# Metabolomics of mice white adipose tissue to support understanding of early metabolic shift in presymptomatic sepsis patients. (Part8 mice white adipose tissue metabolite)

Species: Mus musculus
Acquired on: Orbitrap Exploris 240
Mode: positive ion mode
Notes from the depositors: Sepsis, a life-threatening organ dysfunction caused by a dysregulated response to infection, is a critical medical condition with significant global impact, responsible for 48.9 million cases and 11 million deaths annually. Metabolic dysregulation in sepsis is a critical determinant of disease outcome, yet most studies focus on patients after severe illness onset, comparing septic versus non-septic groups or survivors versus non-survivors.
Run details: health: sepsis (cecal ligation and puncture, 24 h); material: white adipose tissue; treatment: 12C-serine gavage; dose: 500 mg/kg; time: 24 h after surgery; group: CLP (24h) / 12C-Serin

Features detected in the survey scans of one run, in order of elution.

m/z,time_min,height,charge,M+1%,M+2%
154.050,4.94,3.3e5,-,-,-
238.144,4.94,3.0e5,-,-,-
175.048,4.94,2.2e5,-,-,-
168.066,4.94,1.1e5,-,-,-
117.055,4.95,1.3e5,-,-,-
178.123,4.96,1.2e5,1,14,-
186.185,4.98,5.9e4,-,-,-
478.108,5.00,1.0e5,-,-,-
246.206,5.01,2.0e5,-,-,-
262.165,5.06,4.6e5,-,-,-
138.043,5.06,2.9e5,-,-,-
88.076,5.06,2.9e5,-,-,-
348.036,5.06,2.0e5,-,-,-
313.126,5.06,1.7e5,-,-,-
369.013,5.06,1.2e5,-,-,-
159.028,5.06,7.0e4,-,-,-
199.128,5.06,6.2e4,-,-,-
282.170,5.06,5.5e4,1,28,-
362.086,5.07,1.5e5,-,-,-
350.034,5.07,8.3e4,-,-,-
245.100,5.09,4.3e5,-,-,-
199.180,5.12,3.6e5,1,11,-
284.099,5.12,9.2e4,-,-,-
152.057,5.12,8.2e4,-,-,-
246.206,5.13,1.3e5,-,-,-
130.159,5.14,6.4e4,-,-,-
271.075,5.14,5.1e4,-,-,-
173.078,5.15,2.6e5,-,-,-
168.123,5.15,2.3e5,-,-,-
133.086,5.15,2.0e5,-,-,-
187.144,5.15,1.2e5,-,-,-
103.979,5.16,5.0e4,-,-,-
159.029,5.19,2.4e5,-,-,-
293.113,5.19,1.1e5,-,-,-
219.086,5.19,6.1e4,-,-,-
236.128,5.20,2.9e5,1,15,-
89.964,5.20,2.6e5,-,-,-
485.359,5.20,2.3e5,-,-,-
83.049,5.20,5.6e4,-,-,-
99.044,5.21,2.9e5,-,-,-
149.961,5.21,1.0e5,-,-,-
71.049,5.21,5.9e4,-,-,-
244.191,5.22,5.7e5,-,-,-
79.956,5.22,6.6e4,-,-,-
163.123,5.24,5.2e4,-,-,-
115.075,5.25,1.3e5,-,-,-
160.076,5.26,3.0e5,-,-,-
152.057,5.26,2.5e5,-,-,-
144.066,5.26,1.7e5,-,-,-
69.034,5.26,9.0e4,-,-,-
183.113,5.26,5.9e4,-,-,-
216.196,5.26,5.4e4,-,-,-
264.159,5.27,5.6e4,-,-,-
165.031,5.28,3.1e5,-,-,-
131.070,5.30,1.2e5,-,-,-
240.144,5.30,1.1e5,-,-,-
224.122,5.31,1.2e5,-,-,-
153.041,5.34,5.5e5,-,-,-
285.083,5.34,3.8e5,-,-,-
307.065,5.34,1.6e5,-,-,-
122.096,5.34,9.0e4,-,-,-
278.889,5.35,5.6e4,-,-,-
281.912,5.35,5.4e4,-,-,-
250.144,5.38,3.0e5,1,14,-
220.146,5.39,1.3e5,-,-,-
98.175,5.40,2.4e5,-,-,-
101.060,5.40,1.2e5,-,-,-
276.108,5.41,1.7e5,1,13,-
464.722,5.43,6.2e4,-,-,-
199.108,5.43,5.7e4,-,-,-
146.081,5.44,1.0e5,-,-,-
76.039,5.44,6.2e4,-,-,-
128.107,5.44,5.9e4,-,-,-
252.109,5.46,5.3e5,1,9,-
136.062,5.46,1.6e5,-,-,-
100.112,5.46,1.2e5,-,-,-
314.850,5.46,7.6e4,-,-,-
88.112,5.46,5.7e4,-,-,-
239.175,5.46,5.7e4,-,-,-
138.128,5.47,2.6e5,-,-,-
144.138,5.47,1.5e5,-,-,-
198.185,5.47,4.9e4,-,-,-
239.149,5.50,2.6e5,-,-,-
256.175,5.50,1.9e5,-,-,-
812.352,5.52,5.7e5,-,-,-
823.344,5.52,5.7e5,-,-,-
138.093,5.52,5.5e5,-,-,-
687.333,5.52,5.5e5,-,-,-
600.771,5.52,4.8e5,-,-,-
558.341,5.52,4.7e5,-,-,-
679.850,5.52,3.7e5,2,71,-
601.774,5.52,3.7e5,2,76,-
109.092,5.52,3.6e5,-,-,-
973.484,5.52,3.3e5,-,-,-
628.233,5.52,3.3e5,2,98,-
595.288,5.52,3.2e5,-,-,-
446.182,5.52,2.6e5,-,-,-
627.732,5.52,2.1e5,-,-,-
423.167,5.52,2.0e5,-,-,-
113.087,5.52,1.8e5,-,-,-
291.064,5.52,1.8e5,-,-,-
110.098,5.52,1.7e5,-,-,-
437.162,5.52,1.6e5,-,-,-
447.189,5.52,1.5e5,-,-,-
272.066,5.52,1.3e5,-,-,-
385.213,5.52,1.1e5,-,-,-
305.080,5.52,1.0e5,-,-,-
278.057,5.52,9.5e4,-,-,-
391.996,5.52,8.9e4,-,-,-
273.064,5.52,8.6e4,-,-,-
537.130,5.52,8.3e4,-,-,-
212.092,5.52,8.2e4,-,-,-
183.058,5.52,7.4e4,-,-,-
432.203,5.52,6.5e4,-,-,-
418.187,5.52,6.3e4,-,-,-
148.973,5.52,6.1e4,-,-,-
175.134,5.53,5.4e5,-,-,-
611.761,5.53,5.3e5,1,58,-
698.324,5.53,3.3e5,2,126,-
136.081,5.53,2.8e5,-,-,-
600.272,5.53,2.5e5,-,-,-
400.178,5.53,2.5e5,-,-,-
686.832,5.53,2.4e5,-,-,-
679.348,5.53,2.3e5,-,-,-
800.357,5.53,2.3e5,-,-,-
745.429,5.53,2.3e5,-,-,-
172.124,5.53,2.2e5,-,-,-
129.128,5.53,2.1e5,-,-,-
611.261,5.53,2.1e5,-,-,-
195.112,5.53,2.0e5,-,-,-
573.807,5.53,1.8e5,-,-,-
108.086,5.53,1.7e5,-,-,-
572.298,5.53,1.7e5,-,-,-
258.089,5.53,1.6e5,-,-,-
768.417,5.53,1.6e5,-,-,-
315.064,5.53,1.5e5,-,-,-
674.238,5.53,1.4e5,-,-,-
784.386,5.53,1.4e5,-,-,-
273.055,5.53,1.3e5,-,-,-
155.097,5.53,1.3e5,-,-,-
972.480,5.53,1.3e5,-,-,-
218.100,5.53,1.1e5,-,-,-
98.098,5.53,7.5e4,-,-,-
551.145,5.53,6.1e4,-,-,-
405.004,5.53,5.4e4,-,-,-
406.012,5.53,5.3e4,-,-,-
158.962,5.53,5.0e4,-,-,-
296.043,5.54,1.2e5,-,-,-
225.196,5.54,1.1e5,-,-,-
569.096,5.54,8.3e4,-,-,-
441.973,5.54,5.3e4,-,-,-
100.076,5.55,2.0e5,-,-,-
265.079,5.55,1.5e5,-,-,-
209.102,5.56,4.4e5,1,8,-
163.096,5.56,1.1e5,-,-,-
127.050,5.56,7.6e4,-,-,-
231.084,5.58,1.0e5,-,-,-
188.092,5.58,6.6e4,-,-,-
208.133,5.59,2.9e5,1,13,-
184.170,5.59,9.9e4,-,-,-
247.115,5.59,6.3e4,-,-,-
384.772,5.60,4.4e5,2,49,-
256.850,5.60,8.4e4,-,-,-
252.144,5.60,5.9e4,-,-,-
159.113,5.60,5.1e4,-,-,-
300.217,5.61,3.6e5,-,-,-
221.170,5.61,3.4e5,-,-,-
484.828,5.61,6.8e4,-,-,-
241.155,5.61,6.5e4,-,-,-
222.149,5.62,2.6e5,1,16,-
263.889,5.62,1.6e5,-,-,-
485.811,5.62,5.5e4,-,-,-
264.159,5.64,1.4e5,-,-,-
359.104,5.64,1.2e5,-,-,-
467.348,5.64,8.8e4,-,-,-
281.899,5.64,5.1e4,-,-,-
234.178,5.65,5.2e4,-,-,-
431.819,5.65,4.9e4,-,-,-
136.112,5.66,7.5e4,-,-,-
128.143,5.66,5.3e4,-,-,-
180.102,5.67,8.8e4,-,-,-
79.956,5.67,5.3e4,-,-,-
217.105,5.68,4.6e5,-,-,-
177.112,5.68,4.2e5,-,-,-
127.075,5.68,1.1e5,-,-,-
212.149,5.68,9.9e4,-,-,-
398.141,5.68,8.7e4,-,-,-
241.215,5.69,3.7e5,-,-,-
363.790,5.69,5.3e4,-,-,-
318.191,5.72,9.7e4,-,-,-
256.850,5.75,5.4e5,3,47,-
179.091,5.75,6.3e4,-,-,-
73.028,5.75,5.8e4,-,-,-
300.202,5.77,3.3e5,-,-,-
283.175,5.77,1.9e5,-,-,-
293.191,5.77,1.5e5,-,-,-
346.222,5.77,1.4e5,-,-,-
264.188,5.77,9.8e4,-,-,-
585.374,5.77,8.7e4,-,-,-
664.786,5.78,1.3e5,2,73,-
